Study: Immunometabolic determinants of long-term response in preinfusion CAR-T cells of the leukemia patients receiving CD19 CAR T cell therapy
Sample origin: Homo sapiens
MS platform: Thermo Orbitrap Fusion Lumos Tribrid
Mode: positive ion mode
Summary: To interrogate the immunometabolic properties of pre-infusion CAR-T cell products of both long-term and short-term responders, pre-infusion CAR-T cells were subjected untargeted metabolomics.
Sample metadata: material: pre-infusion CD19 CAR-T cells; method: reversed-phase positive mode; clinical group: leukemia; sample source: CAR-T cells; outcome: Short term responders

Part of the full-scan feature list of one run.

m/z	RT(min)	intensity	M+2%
522.1374	1.61	1.4e5	-
126.0913	1.61	1.4e5	-
125.0363	1.62	9.8e5	-
113.9636	1.62	7.3e5	-
125.9863	1.62	2.1e5	-
122.0193	1.62	1.9e5	-
127.0390	1.65	1.1e6	-
126.0550	1.65	1.0e6	-
128.9508	1.65	2.5e5	-
113.1072	1.66	9.2e5	-
130.0079	1.66	3.1e5	-
120.0236	1.66	2.4e5	-
138.0660	1.66	2.1e5	-
158.9613	1.67	8.8e5	-
139.9821	1.67	4.5e5	-
113.1072	1.69	9.4e5	-
158.0028	1.69	5.7e5	-
200.9723	1.69	2.2e5	-
125.9862	1.70	2.5e5	-
186.9564	1.70	1.7e5	-
132.0036	1.70	1.6e5	-
132.0365	1.72	1.8e5	-
113.0345	1.73	9.3e5	-
111.0552	1.73	5.9e5	-
137.0457	1.74	1.0e6	-
141.0151	1.74	6.0e5	-
160.0319	1.74	3.6e5	-
151.0540	1.74	3.5e5	-
296.9842	1.74	2.8e5	-
371.0658	1.74	1.6e5	-
179.0489	1.75	1.1e6	-
197.0595	1.75	1.0e6	-
241.0235	1.75	9.5e5	-
446.0231	1.75	8.2e5	-
417.0694	1.75	7.1e5	-
447.0302	1.75	6.5e5	-
131.0308	1.75	6.0e5	-
415.0935	1.75	4.8e5	-
295.9764	1.75	4.3e5	-
292.0054	1.75	3.6e5	-
402.0330	1.75	3.3e5	-
235.0154	1.75	3.0e5	-
218.0351	1.75	2.7e5	-
267.0230	1.75	2.6e5	-
140.0088	1.75	2.2e5	-
431.0584	1.75	2.1e5	-
247.0075	1.75	2.1e5	-
281.0120	1.75	1.9e5	-
348.9558	1.75	1.8e5	-
437.0281	1.75	1.7e5	-
303.9579	1.75	1.7e5	-
355.0441	1.75	1.6e5	-
205.9807	1.75	1.5e5	-
132.1019	1.75	1.4e5	-
129.0182	1.76	1.4e5	-
178.2834	1.77	3.2e5	-
189.0870	1.77	1.4e5	-
127.0390	1.78	1.0e6	-
113.1072	1.78	8.2e5	-
300.0796	1.80	1.7e5	-
131.0523	1.81	4.4e5	-
115.0865	1.83	7.3e5	-
123.1168	1.83	4.9e5	-
183.1745	1.83	3.5e5	-
146.0812	1.83	1.6e5	-
113.1072	1.84	1.1e6	-
129.1022	1.84	7.2e5	-
364.0656	1.84	6.6e5	-
215.0163	1.84	2.7e5	-
204.1230	1.84	2.5e5	-
124.0394	1.85	1.1e6	-
130.0498	1.85	9.1e5	-
155.0815	1.85	8.9e5	-
139.1117	1.85	7.1e5	-
109.1011	1.85	7.1e5	-
139.0753	1.85	6.5e5	-
153.0911	1.85	5.4e5	-
153.0659	1.85	4.5e5	-
169.0859	1.85	4.2e5	-
138.0660	1.85	2.5e5	-
197.0921	1.85	1.7e5	-
114.0549	1.86	1.0e6	-
111.0552	1.86	6.6e5	-
115.0501	1.86	6.1e5	-
143.1067	1.86	5.3e5	-
123.1168	1.86	5.1e5	-
158.0812	1.86	3.1e5	-
111.1168	1.86	2.4e5	-
178.2852	1.87	4.1e5	-
150.0550	1.89	1.8e5	-
211.1693	1.90	1.4e5	-
118.0862	1.92	1.2e6	-
349.0546	1.92	1.7e5	-
308.0912	1.93	1.2e6	-
178.2858	1.93	3.5e5	-
125.0557	1.93	3.1e5	-
177.1275	1.93	1.5e5	-
113.0345	1.94	1.2e6	-
127.0390	1.94	1.2e6	-
115.0865	1.94	8.9e5	-
